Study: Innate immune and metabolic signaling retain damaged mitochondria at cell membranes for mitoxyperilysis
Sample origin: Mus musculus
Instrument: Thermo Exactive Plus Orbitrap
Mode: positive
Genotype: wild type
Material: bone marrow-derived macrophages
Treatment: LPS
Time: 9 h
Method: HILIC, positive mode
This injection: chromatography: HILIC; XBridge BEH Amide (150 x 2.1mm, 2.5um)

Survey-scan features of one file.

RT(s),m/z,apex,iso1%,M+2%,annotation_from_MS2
655,675.5404,6.0e6,44,-,SM 32:1;O2; C37H75N2O6P [M+H]+
655,689.5561,3.5e6,37,8,
658,524.3702,5.1e7,28,5,LPC 18:0; C26H54NO7P [M+H]+
658,438.2967,1.4e7,23,3,LPE O-16:1; C21H44NO6P [M+H]+
658,762.5242,3.9e6,43,12,
660,200.2370,5.4e7,14,1,C13H30N+
660,522.3546,2.6e7,29,-,LPC 18:1; C26H52NO7P [M+H]+
660,603.5333,8.0e6,46,-,C39H72O5 [M+H-H2O]+
660,284.3302,7.4e6,20,-,C19H42N+
660,790.5560,4.5e6,46,12,
662,510.3545,3.8e6,29,-,
664,577.5175,4.6e6,41,8,C37H69O4+
667,496.3388,9.0e7,27,4,LPC 16:0; C24H50NO7P [M+H]+
667,508.3752,4.9e6,29,-,
667,518.3209,4.5e6,27,-,LPC 16:0; C24H50NO7P [M+Na]+
669,482.3232,1.4e7,24,2,
669,494.3232,6.3e6,27,-,
671,482.3595,7.0e6,23,-,
671,480.3076,4.4e6,25,-,
676,167.0925,4.6e6,7,-,
678,468.3075,6.6e6,21,-,LPC 14:0; C22H46NO7P [M+H]+
678,454.2918,5.3e6,22,-,LPE 16:0; C21H44NO7P [M+H]+
678,464.3125,4.9e6,23,-,C23H47NO6P+
681,524.3703,1.9e7,28,-,LPC 18:0; C26H54NO7P [M+H]+
683,522.3546,9.0e6,28,-,
683,438.2967,7.6e6,22,-,LPE O-16:1; C21H44NO6P [M+H]+
688,496.3389,3.9e7,27,4,LPC 16:0; C24H50NO7P [M+H]+
690,300.2887,8.4e6,18,-,
690,339.2882,4.3e6,23,-,C21H39O3+
690,282.2783,4.1e6,19,-,
693,482.3232,5.7e6,25,-,
700,130.1589,1.1e7,9,-,
700,143.1177,3.7e6,8,-,C7H15N2O+
702,302.3043,3.2e6,20,-,
705,192.1744,9.8e7,14,1,
705,272.1848,2.1e7,13,-,C14H26NO4+
707,583.3225,6.7e6,31,5,
712,581.3068,3.2e6,30,-,
714,137.0456,4.6e8,5,-,
714,113.0344,1.4e7,5,-,C4H5N2O2+
714,182.1034,1.1e7,7,-,
714,138.0426,6.7e6,5,-,
719,248.2212,1.8e7,14,-,C13H30NO3+
721,107.0701,1.7e7,-,-,C4H11O3+
721,89.0596,9.7e6,5,-,
721,116.1068,5.4e6,-,-,C6H14NO+
721,72.0807,4.4e6,-,-,
723,404.1412,2.0e7,15,-,
723,159.0275,1.4e7,5,-,
726,266.0878,5.3e6,12,-,
726,284.0979,4.4e6,13,-,C10H14N5O5+
728,164.1361,7.4e6,19,-,
728,285.2162,4.0e6,14,-,
730,142.1589,3.7e6,-,-,C9H20N+
733,279.1693,5.1e6,16,-,
737,268.1031,1.3e9,11,1,C10H13N5O4 [M+H]+
737,136.0616,8.0e7,0,-,
737,269.1010,2.0e7,11,6,
737,290.0851,7.2e6,9,-,
737,170.1285,5.7e6,8,-,C8H16N3O+
737,137.0649,4.6e6,-,-,
740,114.0661,6.4e7,5,-,
740,227.1246,3.2e6,-,-,
745,226.0817,7.2e6,9,-,
752,526.3132,4.4e6,27,4,C24H49NO9P+
759,146.1174,5.0e6,8,-,C7H16NO2+
759,339.2883,4.9e6,23,-,
759,153.0405,4.1e6,5,-,
764,220.1175,5.0e7,10,1,pantothenic acid; C9H17NO5 [M+H]+
766,583.3227,9.6e6,29,-,
766,180.1592,4.3e6,-,-,
766,601.3335,3.4e6,34,-,C27H54O12P+
768,171.1489,4.2e8,10,-,C9H19N2O+
768,163.1326,8.1e7,0,-,
768,154.1225,1.2e7,10,-,C9H16NO+
768,377.2666,5.2e6,-,-,
768,265.1782,4.9e6,11,32,
771,198.0871,6.3e6,-,-,C8H12N3O3+
771,581.3071,4.3e6,32,-,
773,274.0914,3.5e6,12,-,C11H16NO7+
776,100.1120,4.3e6,7,-,C6H14N+
778,300.2768,1.9e7,36,-,
783,279.1695,5.1e6,15,-,
792,158.1537,2.5e7,9,-,
792,173.1646,1.9e7,9,-,
792,245.1853,1.1e7,13,-,
795,112.0504,8.6e6,4,4,
795,342.1759,5.6e6,17,-,
795,291.0690,5.1e6,12,-,
795,713.0642,3.3e6,-,-,
797,138.0427,1.1e7,5,-,
799,118.1224,1.7e7,7,-,
799,246.1692,8.6e6,11,-,
804,202.1798,5.1e7,12,1,4-Hydroxy-1-(2-hydroxyethyl)-2;2;6;6-tetramethylpiperidine; C11H23NO2 [M+H]+
804,199.1802,1.3e7,13,-,
804,215.1749,3.8e6,12,-,C11H23N2O2+
806,183.1490,3.4e6,7,-,
809,185.1646,6.2e7,11,-,C10H21N2O+
816,137.0456,7.9e8,5,-,
816,269.0872,7.8e7,11,-,
816,327.1400,2.2e7,13,-,
816,138.0427,1.1e7,-,-,
816,678.9004,3.6e6,66,-,
816,537.1681,3.4e6,22,-,
825,104.1068,5.4e8,0,-,
825,105.1102,3.0e7,2,-,
825,329.1486,1.4e7,19,2,
833,143.1178,5.1e6,8,-,C7H15N2O+
835,90.0913,6.8e6,-,-,
837,232.1539,1.4e7,12,-,C11H22NO4+
837,338.0492,7.4e6,-,-,
837,340.0462,6.3e6,-,-,
837,265.1541,4.0e6,14,-,
837,336.0521,3.9e6,-,-,
837,177.0433,3.5e6,-,-,
842,295.1644,4.2e6,14,-,C15H23N2O4+
845,179.0403,3.3e6,-,-,
847,699.2427,5.8e6,26,8,C27H43N2O19+
849,302.1953,4.2e6,-,-,
851,188.0704,1.7e8,11,1,
851,205.0969,8.2e7,12,1,C11H13N2O2+
851,74.0964,1.8e7,5,-,
851,146.0599,8.6e6,9,-,
851,159.0916,5.3e6,14,-,C10H11N2+
851,144.0807,4.7e6,11,-,
851,132.0807,3.3e6,7,-,
854,120.0806,5.7e8,9,-,C8H10N+
854,166.0861,5.5e8,10,-,C9H12NO2+
854,231.1698,2.8e7,12,-,C11H23N2O3+
854,149.0596,1.1e7,10,-,
854,103.0541,9.6e6,8,-,
854,174.0582,8.1e6,7,-,C7H12NO2S+
854,257.9819,8.0e6,8,27,
854,118.0651,7.0e6,8,5,
854,131.1178,3.8e6,8,-,
854,255.9816,3.2e6,5,27,
854,192.0686,3.2e6,8,5,
856,131.0491,1.1e7,10,-,C9H7O+
863,366.1384,3.4e7,15,2,C14H24NO10+
863,274.0914,5.8e6,12,-,C11H16NO7+
863,295.1643,5.5e6,15,-,
863,759.9264,5.3e6,77,-,
865,132.1018,4.1e8,7,-,
865,86.0963,2.0e8,0,-,C5H12N+
865,122.0712,3.1e7,6,-,C6H8N3+
865,87.0997,1.2e7,2,-,
865,204.0864,6.1e6,-,-,C8H14NO5+
865,223.9979,4.9e6,6,22,
865,138.0549,3.6e6,5,-,
865,221.9975,3.4e6,5,27,
865,248.0421,3.1e6,8,34,
867,265.1111,5.4e7,13,4,C12H17N4OS+
867,218.1384,1.6e7,10,-,
867,144.0477,1.3e7,-,-,
870,112.0504,9.5e7,3,-,
870,244.0922,3.0e7,10,1,
870,259.1469,4.5e6,-,-,C12H23N2O2S+
870,146.1651,3.3e6,-,-,spermidine; C7H19N3 [M+H]+
872,699.2429,5.4e6,29,7,C27H43N2O19+
874,358.9787,3.8e6,-,-,
874,360.9757,3.2e6,-,-,
879,112.8956,8.4e7,-,-,
879,114.8930,4.1e7,-,-,
879,201.0886,9.0e6,8,7,
879,262.7575,7.6e6,-,-,
879,336.6898,7.3e6,-,-,
879,260.7603,5.8e6,-,-,
879,338.6871,4.5e6,-,-,
879,116.8908,4.5e6,-,-,
879,186.8282,4.4e6,-,-,
879,334.6925,4.2e6,-,-,
879,188.8253,3.3e6,-,-,
886,132.1018,3.2e8,7,-,
886,86.0963,2.1e8,6,-,C5H12N+
886,229.1542,6.6e6,10,-,
886,204.0864,5.7e6,9,-,C8H14NO5+
886,259.1469,4.7e6,-,-,C12H23N2O2S+
886,69.0699,4.7e6,-,-,
886,138.0549,4.5e6,7,-,C7H8NO2+
886,223.9979,3.7e6,6,21,
889,152.0566,4.5e7,6,-,C5H6N5O+
889,284.0982,2.2e7,-,-,
891,218.1383,1.0e7,-,-,
894,131.1178,7.1e6,-,-,
898,430.6956,1.7e7,-,-,
898,432.6926,1.7e7,-,-,
898,606.5685,7.4e6,-,-,
898,608.5655,5.7e6,-,-,
898,604.5714,5.0e6,-,-,
898,666.5235,4.4e6,-,-,
898,486.6574,3.7e6,-,-,
900,146.1650,1.4e7,7,-,spermidine; C7H19N3 [M+H]+
900,129.1385,3.4e6,7,-,
903,664.5264,4.5e6,-,-,
903,782.4391,4.2e6,-,-,
903,780.4421,3.5e6,8,-,
905,314.7785,2.3e7,-,-,
905,316.7755,1.5e7,-,-,
905,312.7814,1.4e7,-,-,
905,490.6515,1.1e7,-,-,
